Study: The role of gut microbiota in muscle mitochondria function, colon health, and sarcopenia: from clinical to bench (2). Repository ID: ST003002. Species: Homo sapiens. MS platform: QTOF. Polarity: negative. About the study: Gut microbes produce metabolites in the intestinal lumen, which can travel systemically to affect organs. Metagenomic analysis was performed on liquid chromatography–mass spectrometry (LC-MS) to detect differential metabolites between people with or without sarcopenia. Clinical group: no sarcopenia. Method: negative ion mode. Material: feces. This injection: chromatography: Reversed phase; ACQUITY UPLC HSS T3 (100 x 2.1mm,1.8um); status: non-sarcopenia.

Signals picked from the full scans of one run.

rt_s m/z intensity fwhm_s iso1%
18 379.920 3.1e2 4 -
21 264.933 2.9e2 5 -
28 155.977 2.5e2 4 -
33 197.962 4.8e2 10 -
34 379.920 2.6e2 4 -
35 327.921 3.1e2 13 -
41 428.014 8.1e2 2 -
41 399.004 7.6e2 5 -
41 254.997 7.3e2 7 -
42 291.988 1.1e3 3 -
42 583.024 1.1e3 2 -
42 665.027 1.1e3 2 -
42 286.003 9.3e2 3 -
42 159.015 8.9e2 6 -
42 130.943 7.5e2 2 -
42 584.026 6.8e2 2 -
42 161.011 6.1e2 7 -
42 681.002 1.1e3 2 62
42 61.989 1.1e3 3 -
42 301.977 9.2e2 2 -
42 383.980 6.3e2 2 -
42 481.957 5.8e2 2 -
42 383.028 5.3e2 5 -
42 763.003 5.1e2 2 -
42 778.977 4.8e2 2 -
42 318.051 4.1e2 2 -
42 765.004 3.8e2 2 -
43 443.013 1.2e3 6 -
43 320.962 1.1e3 3 -
43 480.982 8.7e2 2 -
43 702.994 8.2e2 2 -
43 399.953 7.3e2 3 -
43 227.101 7.2e2 3 -
43 159.966 6.5e2 2 -
43 447.033 6.5e2 3 -
43 322.961 4.7e2 2 -
43 981.016 4.4e2 24 -
43 696.980 2.8e2 2 -
43 98.957 1.3e3 2 -
43 260.954 1.2e3 2 -
43 638.966 1.0e3 2 -
43 180.948 9.9e2 3 -
43 718.969 9.7e2 2 -
43 374.905 9.1e2 2 -
43 637.968 7.8e2 2 -
43 358.931 7.2e2 3 -
43 369.112 7.2e2 3 -
43 243.076 6.8e2 2 -
43 385.086 6.5e2 3 -
43 194.929 5.7e2 5 -
43 216.918 5.5e2 2 -
43 496.956 5.2e2 2 -
43 158.990 4.6e2 2 -
43 560.982 4.1e2 2 -
43 238.993 3.5e2 2 -
43 336.940 3.5e2 4 -
44 132.946 8.1e2 4 -
44 214.020 6.8e2 4 -
44 104.035 6.7e2 6 -
44 118.970 5.3e2 3 -
44 372.935 5.2e2 4 -
44 260.982 4.6e2 2 -
44 454.937 4.4e2 4 -
44 431.120 4.3e2 4 -
45 185.022 1.1e3 2 -
45 193.035 7.8e2 2 -
45 154.906 5.7e2 2 -
45 358.047 5.0e2 2 -
45 276.982 1.2e3 2 -
45 348.010 1.2e3 2 -
45 353.024 1.1e3 2 -
45 298.943 8.7e2 2 -
45 322.987 8.6e2 2 -
45 119.947 7.7e2 2 -
45 132.991 7.2e2 2 -
45 315.070 7.0e2 2 -
45 278.979 6.7e2 2 -
45 180.976 5.7e2 2 -
45 194.956 5.7e2 2 -
46 501.025 9.1e2 2 -
46 334.970 8.5e2 2 -
46 216.036 6.4e2 4 -
46 258.984 5.8e2 4 -
46 342.054 5.0e2 2 -
46 329.022 4.5e2 2 -
46 356.960 3.0e2 5 -
46 244.014 1.3e3 3 -
46 370.048 1.2e3 2 -
46 274.959 9.4e2 3 -
46 599.001 8.4e2 5 -
46 374.992 7.8e2 2 -
46 301.973 7.7e2 3 -
46 386.025 6.0e2 2 -
46 220.997 5.9e2 3 -
46 312.052 5.7e2 4 -
46 316.099 4.4e2 3 -
46 374.932 4.3e2 3 -
46 514.946 3.8e2 3 -
47 173.013 1.2e3 3 -
47 622.992 1.1e3 2 -
47 621.996 9.8e2 2 -
47 281.978 9.8e2 4 -
47 423.989 8.4e2 2 -
47 266.004 8.2e2 4 -
47 328.026 7.6e2 2 -
47 262.074 7.4e2 3 -
47 521.967 7.2e2 2 -
47 566.002 6.8e2 2 40
47 360.050 6.8e2 3 -
47 310.040 6.7e2 4 -
47 200.042 6.6e2 3 -
47 408.016 6.3e2 2 -
47 385.086 5.9e2 2 -
47 505.993 5.2e2 2 -
47 414.077 4.4e2 2 -
47 113.046 3.3e2 7 -
47 363.981 2.9e2 3 -
47 336.970 1.2e3 4 -
47 314.980 1.1e3 2 -
47 718.970 1.0e3 2 -
47 238.993 9.7e2 2 -
47 734.943 9.5e2 2 -
47 412.957 8.9e2 2 -
47 418.972 5.5e2 6 -
47 236.991 4.9e2 3 -
47 218.040 4.9e2 2 -
48 187.010 1.2e3 3 -
48 281.062 9.3e2 2 -
48 352.945 7.9e2 2 -
48 227.102 4.8e2 2 -
48 167.082 5.0e2 2 -
48 212.033 4.8e2 2 -
48 270.083 1.3e3 2 -
48 244.166 9.3e2 3 -
48 223.138 8.5e2 3 -
48 263.097 7.1e2 2 -
48 154.062 6.6e2 4 -
48 181.072 6.5e2 4 -
48 130.088 6.4e2 2 -
48 149.102 5.1e2 3 -
48 366.140 4.6e2 4 -
48 204.087 4.4e2 3 -
49 149.046 1.3e3 3 -
49 360.141 1.3e3 2 -
49 174.088 1.2e3 6 -
49 142.051 1.2e3 3 -
49 280.103 1.1e3 2 -
49 83.014 8.4e2 4 -
49 145.062 8.0e2 5 -
49 193.072 7.1e2 4 -
49 401.128 6.9e2 4 -
49 154.027 6.6e2 6 -
49 160.062 6.4e2 4 -
49 349.161 6.3e2 2 -
49 120.042 6.3e2 2 -
49 55.019 5.0e2 3 -
49 126.057 4.5e2 3 -
49 442.154 4.1e2 2 -
49 209.066 3.6e2 2 -
49 322.114 3.4e2 2 -
49 264.107 2.8e2 2 -
49 217.119 1.3e3 2 -
49 187.072 1.1e3 3 -
49 202.071 9.6e2 3 -
49 274.102 9.0e2 4 -
49 200.056 9.0e2 6 -
49 122.025 6.8e2 2 -
49 198.076 5.9e2 4 -
49 220.040 5.6e2 2 -
49 262.093 5.1e2 3 -
49 325.111 4.7e2 3 -
49 185.093 4.3e2 2 -
49 311.097 3.8e2 2 -
49 84.046 3.5e2 2 -
49 223.082 3.5e2 2 -
49 258.108 3.2e2 3 -
50 245.113 1.2e3 2 -
50 377.085 1.2e3 3 -
50 87.009 1.1e3 3 -
50 174.041 9.7e2 2 -
50 94.030 9.5e2 3 -
50 158.046 9.3e2 3 -
50 383.119 9.0e2 3 -
50 117.019 8.4e2 2 -
50 105.019 8.0e2 3 -
50 163.061 7.5e2 3 -
50 365.069 7.0e2 2 -
50 260.078 6.4e2 3 -
50 186.041 5.7e2 3 -
50 488.161 5.5e2 2 -
50 295.103 5.4e2 3 -
50 288.117 5.0e2 3 -
50 470.149 4.9e2 2 -
50 130.051 4.7e2 2 -
50 418.112 4.6e2 2 -
50 112.052 4.5e2 3 -
50 203.104 4.4e2 3 -
50 207.051 4.3e2 2 -
50 243.097 4.2e2 3 -
50 97.030 3.9e2 2 -
50 318.129 3.4e2 3 -
50 395.118 3.3e2 2 -
50 191.056 1.4e3 3 -
50 287.053 1.2e3 3 -
50 356.146 1.2e3 3 -
50 137.036 1.2e3 2 -
50 185.022 1.1e3 2 -
50 79.958 1.1e3 3 -
50 287.077 1.1e3 3 -
50 216.088 1.0e3 2 -
50 237.097 9.6e2 2 -
50 263.077 9.2e2 3 -
50 131.035 9.1e2 4 -
50 230.067 8.9e2 2 -
50 115.004 8.6e2 3 -
50 259.082 8.4e2 3 -
50 271.083 7.9e2 4 -
50 177.040 7.8e2 2 -
50 235.081 7.4e2 3 -
50 415.171 7.3e2 2 -
50 193.035 7.1e2 2 -
50 290.088 7.1e2 3 -
50 521.127 7.1e2 2 -
50 256.093 7.0e2 3 -
50 399.150 6.8e2 2 -
50 361.114 6.7e2 2 -
50 176.057 6.4e2 3 -
50 249.061 6.4e2 2 -
50 231.099 5.8e2 3 -
50 155.002 5.7e2 2 -
50 129.020 5.6e2 4 -
50 186.077 5.5e2 4 -
50 307.102 5.4e2 2 -
50 291.069 5.3e2 2 -
50 379.084 5.0e2 2 -
50 257.043 4.8e2 2 -
50 218.067 4.7e2 3 -
50 415.145 4.7e2 2 -
50 452.138 4.7e2 2 -
50 190.071 4.7e2 2 -
50 353.107 4.6e2 2 -
50 99.009 4.5e2 3 -
50 189.041 4.2e2 2 -
50 485.148 4.0e2 2 -
50 308.099 3.6e2 2 -
50 125.025 3.5e2 2 -
50 265.092 3.4e2 2 -
50 420.109 2.8e2 2 -
51 233.066 1.0e3 2 -
51 272.078 9.9e2 2 -
51 215.056 9.1e2 2 -
51 271.059 8.6e2 2 -
51 437.090 7.5e2 2 -
51 80.966 7.5e2 3 -
51 347.108 6.9e2 2 -
51 143.035 6.7e2 4 -
51 245.072 6.6e2 2 -
51 159.030 6.6e2 3 -
51 228.098 6.6e2 3 -
51 313.140 6.3e2 2 -
51 246.098 5.9e2 3 -
51 404.105 5.9e2 2 -
51 203.059 5.3e2 2 -
51 277.092 5.2e2 2 -
51 185.046 5.1e2 3 -
51 289.140 4.8e2 2 -
51 216.052 4.8e2 2 -
51 289.095 4.7e2 2 -
51 314.073 4.7e2 2 -
51 219.051 4.3e2 2 -
51 247.083 3.8e2 2 -
51 279.038 1.3e3 2 -
51 283.078 8.3e2 3 -
51 341.064 7.8e2 2 -
51 152.986 6.8e2 2 -
51 170.045 5.9e2 2 -
51 199.061 5.7e2 2 -
51 955.967 4.3e2 8 -
52 148.044 7.8e2 3 -
52 135.031 7.3e2 3 -
52 180.067 1.1e3 7 -
53 228.036 1.1e3 3 -
53 270.047 6.7e2 6 -
53 258.082 6.4e2 4 -
53 400.094 5.9e2 3 -
53 132.991 4.1e2 3 -
53 627.058 9.6e2 3 -
53 629.057 7.5e2 2 -
53 628.059 7.4e2 2 -
53 283.027 6.4e2 4 -
53 399.983 6.1e2 3 -
53 299.005 5.8e2 3 -
53 643.036 5.7e2 2 -
53 244.014 4.2e2 3 -
53 425.039 4.1e2 2 -
53 254.997 4.1e2 3 -
53 159.033 4.0e2 3 -
53 263.994 2.6e2 2 -
54 323.964 1.2e3 3 -
54 179.955 1.2e3 4 -
54 291.988 1.1e3 11 -
54 334.970 1.1e3 3 -
54 503.999 8.6e2 2 -
54 517.002 8.3e2 2 -
54 331.968 7.5e2 4 -
54 322.967 7.1e2 3 -
54 441.015 6.3e2 2 -
54 181.953 5.4e2 3 -
54 313.027 4.7e2 4 -
54 171.015 4.6e2 4 -
54 194.956 4.4e2 4 -
54 267.943 7.5e2 6 -
54 247.014 7.0e2 3 -
54 364.962 6.6e2 4 -
54 377.966 6.3e2 2 -
54 208.972 5.2e2 5 -
54 207.974 5.2e2 3 -
54 147.946 3.4e2 4 -
55 192.958 1.0e3 5 -
55 406.047 6.6e2 3 -
55 407.047 4.4e2 2 -
55 208.931 4.2e2 3 -
55 336.940 3.4e2 3 -
55 244.166 3.3e2 2 -
55 165.913 9.0e2 12 -
55 409.021 7.1e2 3 41
55 222.952 5.5e2 7 -
55 264.036 5.4e2 3 -
55 245.896 5.1e2 5 -
55 119.947 5.0e2 13 -
55 121.923 4.7e2 10 -
55 167.910 4.1e2 9 -
56 122.025 1.4e3 5 -
56 267.011 3.9e2 3 -
56 195.933 3.6e2 4 -
56 134.961 3.0e2 4 -
56 243.899 8.7e2 6 -
56 225.932 6.4e2 12 -
56 201.889 6.3e2 12 -
56 184.886 5.2e2 5 -
56 180.949 3.1e2 3 -
57 186.040 4.4e2 5 -
57 186.884 4.8e2 4 -
57 172.062 4.4e2 5 -
57 170.045 2.6e2 3 -
58 194.928 9.2e2 10 -
58 189.060 5.6e2 5 -
58 146.939 3.4e2 3 -
58 209.949 1.0e3 4 -
58 191.055 3.5e2 6 -
58 203.887 3.2e2 3 -
58 132.067 2.8e2 4 -
59 142.051 3.2e2 3 -
59 129.056 2.8e2 6 -
59 983.991 2.3e2 3 -
59 94.031 4.3e2 4 -
59 197.903 3.2e2 4 -
60 267.073 6.5e2 12 -
60 115.004 4.9e2 13 -
60 269.914 4.8e2 8 -
60 161.045 4.0e2 5 -
60 130.943 8.6e2 13 -
60 221.024 3.6e2 9 -
61 184.064 8.3e2 7 -
61 103.977 4.7e2 3 -
62 179.014 3.7e2 7 -
62 243.893 3.5e2 5 -
62 88.041 3.9e2 11 -
63 132.031 4.2e2 8 -
63 216.909 3.1e2 5 -
64 552.225 4.3e2 2 -
64 195.933 2.6e2 3 -
64 955.968 4.2e2 5 -
64 393.893 4.2e2 63 -
64 170.884 3.1e2 4 -
65 140.083 6.1e2 8 -
65 259.816 5.3e2 2 -
65 514.892 3.0e2 3 -
65 177.845 1.1e3 2 -
65 223.848 7.8e2 3 -
65 179.841 6.9e2 3 -
65 203.103 5.0e2 2 -
66 209.949 1.3e3 3 -
66 127.871 7.9e2 3 -
66 158.847 5.2e2 3 -
66 225.927 5.0e2 2 -
66 187.108 1.1e3 5 -
66 176.837 1.0e3 2 -
66 201.034 7.8e2 2 -
67 386.093 1.3e3 2 -
67 197.068 1.2e3 2 -
67 356.146 8.9e2 3 -
67 459.170 7.6e2 3 -
67 437.126 7.4e2 2 -
67 415.172 6.7e2 2 -
67 983.990 2.9e2 4 -
67 245.114 1.2e3 5 -
67 368.083 1.2e3 2 -
67 497.118 1.0e3 2 -
67 82.954 1.0e3 3 -
